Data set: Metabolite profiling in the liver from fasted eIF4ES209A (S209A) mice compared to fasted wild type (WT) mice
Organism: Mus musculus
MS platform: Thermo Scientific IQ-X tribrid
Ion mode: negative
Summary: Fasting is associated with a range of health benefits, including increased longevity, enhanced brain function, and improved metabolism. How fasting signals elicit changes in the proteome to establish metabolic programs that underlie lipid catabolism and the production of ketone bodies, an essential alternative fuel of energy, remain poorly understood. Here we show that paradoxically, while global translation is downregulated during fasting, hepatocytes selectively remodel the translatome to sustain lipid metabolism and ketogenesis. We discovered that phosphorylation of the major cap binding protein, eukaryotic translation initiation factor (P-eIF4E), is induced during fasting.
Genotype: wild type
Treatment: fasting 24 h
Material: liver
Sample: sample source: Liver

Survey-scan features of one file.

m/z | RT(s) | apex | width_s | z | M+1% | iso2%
135.945 | 921 | 1.7e4 | 251 | - | - | -
114.020 | 924 | 1.6e4 | 250 | - | - | -
105.936 | 926 | 4.6e4 | 56 | - | - | -
99.009 | 926 | 1.4e4 | 104 | - | - | -
90.028 | 926 | 1.3e4 | 250 | - | - | -
248.973 | 929 | 2.4e4 | 148 | - | - | -
96.009 | 931 | 4.6e4 | 34 | - | - | -
115.004 | 931 | 1.5e4 | 31 | - | - | -
91.030 | 932 | 3.2e4 | 13 | - | - | -
80.965 | 937 | 7.7e4 | 202 | - | - | -
144.066 | 940 | 1.3e4 | 250 | - | - | -
93.019 | 942 | 1.9e4 | 30 | - | - | -
88.040 | 945 | 1.1e5 | 187 | - | - | -
101.061 | 945 | 1.6e4 | 251 | - | - | -
91.030 | 946 | 3.0e4 | 22 | - | - | -
243.062 | 946 | 1.4e4 | 248 | - | - | -
105.936 | 949 | 4.7e4 | 71 | - | - | -
115.003 | 953 | 1.4e4 | 20 | - | - | -
93.019 | 956 | 2.0e4 | 13 | - | - | -
91.030 | 959 | 2.8e4 | 31 | - | - | -
123.902 | 962 | 6.2e4 | 30 | - | - | -
157.050 | 962 | 2.1e4 | 248 | - | - | -
103.040 | 964 | 7.4e4 | 52 | - | - | -
111.020 | 964 | 6.4e4 | 157 | - | - | -
115.004 | 964 | 1.4e4 | 17 | - | - | -
96.009 | 968 | 4.7e4 | 49 | - | - | -
119.035 | 968 | 1.7e4 | 250 | - | - | -
94.993 | 971 | 7.2e4 | 246 | - | - | -
82.030 | 971 | 3.7e4 | 251 | - | - | -
98.967 | 973 | 3.2e4 | 248 | - | - | -
130.051 | 973 | 2.1e4 | 251 | - | - | -
123.902 | 975 | 5.5e4 | 13 | - | - | -
93.019 | 975 | 2.0e4 | 19 | - | - | -
99.009 | 978 | 1.4e4 | 74 | - | - | -
115.004 | 982 | 1.3e4 | 13 | - | - | -
97.041 | 984 | 1.4e4 | 250 | - | - | -
115.076 | 985 | 1.9e4 | 251 | - | - | -
255.233 | 990 | 1.4e5 | 250 | 1 | 18 | -
142.051 | 992 | 2.9e4 | 250 | - | - | -
129.056 | 992 | 1.9e4 | 248 | - | - | -
130.087 | 993 | 3.9e4 | 102 | - | - | -
93.019 | 993 | 2.0e4 | 19 | - | - | -
309.170 | 996 | 1.7e4 | 243 | - | - | -
111.020 | 998 | 6.4e4 | 94 | - | - | -
219.175 | 998 | 3.1e4 | 250 | - | - | -
91.030 | 998 | 2.4e4 | 30 | - | - | -
93.019 | 998 | 2.1e4 | 6 | - | - | -
279.233 | 1000 | 2.6e4 | 248 | - | - | -
641.090 | 1000 | 1.3e4 | 250 | - | - | -
143.915 | 1006 | 9.3e4 | 238 | - | - | -
87.009 | 1006 | 4.3e4 | 177 | - | - | -
96.960 | 1006 | 2.5e4 | 246 | - | - | -
163.061 | 1006 | 1.9e4 | 251 | - | - | -
126.056 | 1006 | 1.5e4 | 253 | - | - | -
115.004 | 1007 | 1.3e4 | 19 | - | - | -
123.902 | 1009 | 5.5e4 | 53 | - | - | -
73.029 | 1017 | 2.4e4 | 250 | - | - | -
115.004 | 1017 | 1.5e4 | 14 | - | - | -
113.036 | 1020 | 1.7e4 | 251 | - | - | -
91.030 | 1022 | 2.2e4 | 8 | - | - | -
96.009 | 1028 | 4.4e4 | 55 | 1 | 7 | -
149.045 | 1028 | 1.2e4 | 246 | - | - | -
87.009 | 1029 | 4.3e4 | 72 | - | - | -
85.029 | 1029 | 4.0e4 | 251 | - | - | -
283.264 | 1031 | 2.3e4 | 250 | - | - | -
157.123 | 1031 | 1.9e4 | 251 | - | - | -
89.043 | 1033 | 3.0e4 | 251 | - | - | -
91.030 | 1033 | 2.2e4 | 13 | - | - | -
121.029 | 1034 | 8.7e4 | 248 | - | - | -
91.040 | 1034 | 4.0e4 | 251 | - | - | -
74.994 | 1036 | 3.6e4 | 240 | - | - | -
100.040 | 1036 | 3.5e4 | 251 | - | - | -
116.035 | 1036 | 2.9e4 | 251 | - | - | -
93.019 | 1037 | 2.3e4 | 44 | - | - | -
135.045 | 1037 | 1.5e4 | 253 | - | - | -
165.019 | 1039 | 1.9e5 | 241 | - | - | -
128.035 | 1039 | 1.9e5 | 251 | - | - | -
99.926 | 1040 | 2.4e4 | 237 | - | - | -
115.004 | 1040 | 1.4e4 | 13 | - | - | -
114.934 | 1045 | 1.6e4 | 195 | - | - | -
111.009 | 1045 | 1.4e4 | 251 | - | - | -
166.054 | 1047 | 1.7e5 | 187 | - | - | -
93.019 | 1048 | 1.9e4 | 6 | - | - | -
166.022 | 1048 | 1.8e4 | 238 | - | - | -
173.045 | 1048 | 1.2e4 | 245 | - | - | -
185.111 | 1050 | 1.4e4 | 250 | - | - | -
98.025 | 1053 | 9.7e4 | 97 | - | - | -
93.034 | 1053 | 2.8e4 | 253 | - | - | -
86.025 | 1053 | 1.8e4 | 251 | - | - | -
102.020 | 1053 | 1.7e4 | 251 | - | - | -
94.001 | 1053 | 1.4e4 | 251 | - | - | -
99.009 | 1055 | 1.3e4 | 75 | - | - | -
112.040 | 1059 | 2.0e4 | 251 | - | - | -
143.071 | 1059 | 1.3e4 | 248 | - | - | -
91.030 | 1061 | 2.2e4 | 27 | - | - | -
235.170 | 1061 | 2.1e4 | 250 | - | - | -
122.025 | 1062 | 2.5e4 | 251 | - | - | -
95.025 | 1062 | 2.1e4 | 253 | - | - | -
109.041 | 1062 | 2.0e4 | 250 | - | - | -
99.020 | 1062 | 1.3e4 | 251 | - | - | -
123.902 | 1064 | 5.0e4 | 25 | - | - | -
93.019 | 1064 | 2.0e4 | 14 | - | - | -
92.025 | 1064 | 2.0e4 | 251 | - | - | -
140.071 | 1064 | 1.5e4 | 231 | - | - | -
115.004 | 1064 | 1.4e4 | 22 | - | - | -
180.958 | 1064 | 1.3e4 | 195 | - | - | -
147.030 | 1066 | 2.6e4 | 243 | - | - | -
93.019 | 1069 | 2.1e4 | 8 | - | - | -
237.124 | 1070 | 9.5e4 | 243 | 1 | 15 | -
308.186 | 1070 | 2.5e4 | 245 | - | - | -
238.108 | 1070 | 2.2e4 | 241 | - | - | -
156.943 | 1070 | 1.8e4 | 202 | - | - | -
140.965 | 1072 | 1.2e4 | 213 | - | - | -
125.035 | 1073 | 2.7e4 | 253 | - | - | -
115.004 | 1075 | 1.3e4 | 11 | - | - | -
92.021 | 1077 | 3.5e4 | 251 | - | - | -
75.009 | 1077 | 3.5e4 | 251 | - | - | -
134.894 | 1077 | 3.0e4 | 235 | - | - | -
94.030 | 1077 | 2.1e4 | 251 | - | - | -
239.140 | 1078 | 6.2e4 | 237 | - | - | -
124.040 | 1078 | 4.2e4 | 251 | 1 | 8 | -
115.040 | 1078 | 2.7e4 | 38 | - | - | -
110.025 | 1078 | 2.4e4 | 251 | - | - | -
191.019 | 1078 | 1.9e4 | 129 | - | - | -
87.045 | 1080 | 2.5e4 | 251 | - | - | -
